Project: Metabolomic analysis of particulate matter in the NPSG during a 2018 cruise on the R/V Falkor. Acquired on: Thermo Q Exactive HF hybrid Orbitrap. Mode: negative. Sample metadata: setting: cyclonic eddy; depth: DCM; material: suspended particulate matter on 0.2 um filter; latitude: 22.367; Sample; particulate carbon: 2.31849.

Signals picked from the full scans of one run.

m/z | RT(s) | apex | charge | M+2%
143.034 | 152 | 9.6e4 | - | -
228.932 | 153 | 1.3e5 | - | -
345.156 | 153 | 1.3e5 | - | -
331.140 | 153 | 1.2e5 | - | -
287.151 | 153 | 8.1e4 | - | -
261.098 | 154 | 1.6e5 | - | -
336.328 | 154 | 1.3e5 | - | -
100.039 | 155 | 1.1e5 | - | -
107.043 | 156 | 1.5e5 | - | -
349.188 | 156 | 1.3e5 | - | -
101.023 | 156 | 1.3e5 | - | -
95.024 | 156 | 1.1e5 | - | -
373.187 | 157 | 1.6e5 | - | -
80.916 | 157 | 1.4e5 | - | -
114.935 | 158 | 5.5e5 | - | -
60.974 | 158 | 2.0e5 | - | -
157.086 | 158 | 1.3e5 | - | -
203.056 | 158 | 1.2e5 | - | -
301.130 | 159 | 1.7e5 | - | -
389.218 | 159 | 1.4e5 | - | -
60.870 | 160 | 5.9e5 | - | -
61.027 | 160 | 2.9e5 | - | -
393.214 | 160 | 1.7e5 | - | -
186.113 | 160 | 1.5e5 | - | -
319.140 | 160 | 1.3e5 | - | -
127.075 | 160 | 1.2e5 | - | -
247.082 | 160 | 1.2e5 | - | -
215.165 | 160 | 1.1e5 | - | -
189.113 | 160 | 1.0e5 | - | -
261.098 | 160 | 1.0e5 | - | -
227.202 | 160 | 9.8e4 | - | -
227.129 | 162 | 1.9e5 | - | -
84.008 | 162 | 1.4e5 | - | -
188.939 | 162 | 1.2e5 | - | -
89.023 | 162 | 1.1e5 | - | -
157.015 | 162 | 7.0e4 | - | -
107.043 | 163 | 3.2e5 | - | -
162.067 | 163 | 2.2e5 | - | -
227.356 | 163 | 2.1e5 | - | -
231.124 | 164 | 1.1e5 | - | -
96.959 | 166 | 3.7e5 | - | -
118.040 | 166 | 3.1e5 | - | -
200.174 | 166 | 1.1e5 | - | -
100.039 | 166 | 8.4e4 | - | -
183.066 | 166 | 7.8e4 | - | -
120.056 | 169 | 4.1e5 | - | -
186.113 | 169 | 1.8e5 | - | -
260.122 | 169 | 1.3e5 | - | -
132.056 | 169 | 6.1e5 | - | -
131.035 | 169 | 4.6e5 | - | -
171.067 | 169 | 3.6e5 | - | -
61.036 | 169 | 2.4e5 | - | -
278.133 | 169 | 1.9e5 | - | -
325.185 | 169 | 8.8e4 | - | -
245.140 | 170 | 1.6e5 | - | -
261.135 | 170 | 1.3e5 | - | -
301.166 | 170 | 1.1e5 | - | -
61.009 | 171 | 2.1e5 | - | -
124.998 | 171 | 1.4e5 | - | -
123.044 | 171 | 1.1e5 | - | -
185.118 | 171 | 8.7e4 | - | -
162.067 | 172 | 2.1e5 | - | -
239.140 | 172 | 1.7e5 | - | -
389.183 | 172 | 1.6e5 | - | -
61.002 | 173 | 4.1e5 | - | -
227.092 | 173 | 1.7e5 | - | -
199.134 | 173 | 1.3e5 | - | -
206.075 | 173 | 1.2e5 | - | -
403.198 | 173 | 1.0e5 | - | -
249.098 | 173 | 9.5e4 | - | -
119.034 | 174 | 1.4e5 | - | -
290.133 | 174 | 1.2e5 | - | -
393.214 | 174 | 1.1e5 | - | -
150.066 | 175 | 3.1e5 | - | -
228.932 | 175 | 1.6e5 | - | -
150.988 | 175 | 1.4e5 | - | -
160.051 | 175 | 1.1e5 | - | -
139.076 | 175 | 1.0e5 | - | -
305.161 | 175 | 6.9e4 | - | -
168.999 | 176 | 3.8e5 | - | -
231.124 | 176 | 1.3e5 | - | -
331.140 | 177 | 1.9e5 | - | -
61.998 | 177 | 1.7e5 | - | -
329.161 | 178 | 1.5e5 | - | -
134.035 | 179 | 3.5e5 | - | -
118.040 | 179 | 2.7e5 | - | -
131.035 | 179 | 2.6e5 | - | -
124.051 | 179 | 2.3e5 | - | -
147.067 | 179 | 2.2e5 | - | -
363.167 | 179 | 1.8e5 | - | -
216.830 | 179 | 1.6e5 | - | -
99.019 | 179 | 1.6e5 | - | -
207.865 | 179 | 1.5e5 | - | -
214.833 | 179 | 3.9e5 | - | -
348.870 | 179 | 2.4e5 | - | -
285.135 | 179 | 1.5e5 | - | -
294.800 | 179 | 1.5e5 | - | -
419.837 | 179 | 1.4e5 | - | -
428.837 | 180 | 6.6e5 | - | -
68.013 | 180 | 4.1e5 | - | -
317.161 | 180 | 4.0e5 | - | -
105.045 | 180 | 3.9e5 | - | -
105.935 | 180 | 3.5e5 | - | -
212.835 | 180 | 3.4e5 | - | -
136.051 | 180 | 3.4e5 | - | -
562.875 | 180 | 3.0e5 | - | -
111.055 | 180 | 2.1e5 | - | -
186.078 | 180 | 1.9e5 | - | -
110.035 | 180 | 1.9e5 | - | -
277.166 | 180 | 1.6e5 | - | -
435.805 | 180 | 1.6e5 | - | -
149.046 | 180 | 1.3e5 | - | -
148.051 | 181 | 3.7e5 | - | -
61.027 | 181 | 3.0e5 | - | -
194.868 | 181 | 2.6e5 | - | -
417.839 | 181 | 1.6e5 | - | -
430.835 | 181 | 1.5e5 | - | -
107.933 | 181 | 1.5e5 | - | -
144.056 | 181 | 1.4e5 | - | -
96.056 | 181 | 1.4e5 | - | -
97.040 | 181 | 1.4e5 | - | -
135.055 | 181 | 1.0e5 | - | -
259.083 | 181 | 8.7e4 | - | -
299.187 | 181 | 8.2e4 | - | -
560.876 | 182 | 6.4e5 | - | -
125.899 | 182 | 3.4e5 | - | -
196.866 | 182 | 2.1e5 | - | -
437.803 | 182 | 1.8e5 | - | -
649.810 | 182 | 1.7e5 | - | -
127.896 | 182 | 1.3e5 | - | -
132.867 | 182 | 1.1e5 | - | -
91.029 | 183 | 6.5e5 | - | -
65.013 | 183 | 4.9e5 | - | -
92.024 | 183 | 4.5e5 | - | -
82.040 | 183 | 4.3e5 | - | -
122.035 | 183 | 2.9e5 | - | -
138.066 | 183 | 2.3e5 | - | -
133.051 | 183 | 2.1e5 | - | -
95.024 | 183 | 2.1e5 | - | -
93.008 | 183 | 1.6e5 | - | -
133.991 | 183 | 1.6e5 | - | -
405.214 | 183 | 1.3e5 | - | -
205.108 | 183 | 1.1e5 | - | -
161.046 | 183 | 1.0e5 | - | -
292.802 | 183 | 9.9e4 | - | -
111.019 | 183 | 9.8e4 | - | -
189.113 | 183 | 9.3e4 | - | -
199.061 | 183 | 8.1e4 | - | -
130.040 | 184 | 3.3e5 | - | -
163.062 | 184 | 3.0e5 | - | -
137.035 | 184 | 2.8e5 | - | -
346.872 | 184 | 2.5e5 | - | -
93.045 | 184 | 1.4e5 | - | -
283.119 | 185 | 1.2e5 | - | -
188.939 | 185 | 1.1e5 | - | -
137.060 | 187 | 1.1e5 | - | -
227.202 | 188 | 1.5e5 | - | -
256.237 | 189 | 2.6e5 | - | -
293.176 | 189 | 2.0e5 | - | -
169.069 | 189 | 2.0e5 | - | -
128.034 | 189 | 1.5e5 | - | -
247.139 | 189 | 1.4e5 | - | -
157.015 | 189 | 1.3e5 | - | -
290.133 | 189 | 1.3e5 | - | -
328.906 | 189 | 1.2e5 | - | -
100.039 | 189 | 1.1e5 | - | -
287.151 | 189 | 9.0e4 | - | -
145.086 | 190 | 9.4e4 | - | -
185.118 | 190 | 9.0e4 | - | -
338.910 | 191 | 1.8e5 | - | -
299.151 | 191 | 1.6e5 | - | -
319.140 | 191 | 1.5e5 | - | -
89.023 | 191 | 1.3e5 | - | -
117.091 | 191 | 1.3e5 | - | -
127.075 | 191 | 9.6e4 | - | -
260.123 | 191 | 8.9e4 | - | -
217.072 | 194 | 1.8e5 | - | -
157.086 | 194 | 1.3e5 | - | -
158.008 | 195 | 1.1e5 | - | -
214.080 | 195 | 7.5e4 | - | -
124.998 | 196 | 1.3e5 | - | -
185.045 | 196 | 8.2e4 | - | -
273.099 | 197 | 2.9e5 | - | -
96.008 | 197 | 8.3e4 | - | -
60.016 | 198 | 1.2e5 | - | -
293.125 | 198 | 1.1e5 | - | -
247.082 | 198 | 1.0e5 | - | -
246.930 | 198 | 9.7e4 | - | -
261.097 | 199 | 2.3e5 | - | -
107.043 | 199 | 1.6e5 | - | -
260.122 | 199 | 1.2e5 | - | -
205.159 | 199 | 9.4e4 | - | -
331.177 | 200 | 2.0e5 | - | -
287.114 | 200 | 1.8e5 | - | -
299.114 | 200 | 1.3e5 | - | -
125.060 | 200 | 1.1e5 | - | -
249.098 | 200 | 1.6e5 | - | -
227.202 | 200 | 1.4e5 | - | -
239.140 | 200 | 1.3e5 | - | -
162.067 | 200 | 1.1e5 | - | -
